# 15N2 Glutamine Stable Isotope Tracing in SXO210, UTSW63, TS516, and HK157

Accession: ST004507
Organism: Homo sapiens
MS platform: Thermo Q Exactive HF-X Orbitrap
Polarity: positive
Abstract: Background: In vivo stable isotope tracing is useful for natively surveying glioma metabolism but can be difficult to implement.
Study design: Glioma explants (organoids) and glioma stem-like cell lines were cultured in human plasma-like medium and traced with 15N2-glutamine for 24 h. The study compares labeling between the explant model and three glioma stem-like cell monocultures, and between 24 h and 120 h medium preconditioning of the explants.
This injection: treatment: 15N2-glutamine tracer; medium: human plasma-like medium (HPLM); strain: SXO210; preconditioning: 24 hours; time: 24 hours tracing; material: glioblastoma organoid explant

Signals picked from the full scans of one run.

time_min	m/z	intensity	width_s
14.13	370.121	4.0e4	9
14.15	226.179	3.1e5	104
14.15	104.016	2.5e5	73
14.15	419.313	1.7e5	79
14.15	104.992	1.0e5	47
14.15	233.914	8.8e4	21
14.15	145.985	7.7e4	52
14.15	228.231	7.4e4	9
14.15	148.096	7.3e4	36
14.15	372.070	6.6e4	70
14.15	262.110	6.3e4	47
14.15	151.096	5.3e4	76
14.15	634.450	4.0e4	36
14.15	121.028	3.5e4	9
14.15	122.096	3.3e4	9
14.15	152.082	3.0e4	8
14.17	250.050	6.3e5	79
14.17	371.100	4.4e5	80
14.17	194.117	2.6e5	105
14.17	264.010	1.5e5	63
14.17	172.133	1.2e5	29
14.17	158.153	7.9e4	18
14.17	208.117	5.9e4	72
14.17	400.242	5.7e4	48
14.17	211.169	5.1e4	30
14.17	212.070	4.6e4	23
14.17	503.375	3.6e4	13
14.17	199.001	3.6e4	14
14.19	157.169	4.8e5	18
14.19	113.107	9.3e4	36
14.19	236.148	6.3e4	32
14.19	256.983	5.9e4	10
14.19	107.060	4.7e4	16
14.19	300.200	3.8e4	9
14.19	223.081	3.7e4	10
14.19	91.094	3.6e4	24
14.21	374.902	1.5e5	63
14.21	203.060	1.1e5	25
14.21	121.065	4.4e4	27
14.23	375.936	1.7e5	77
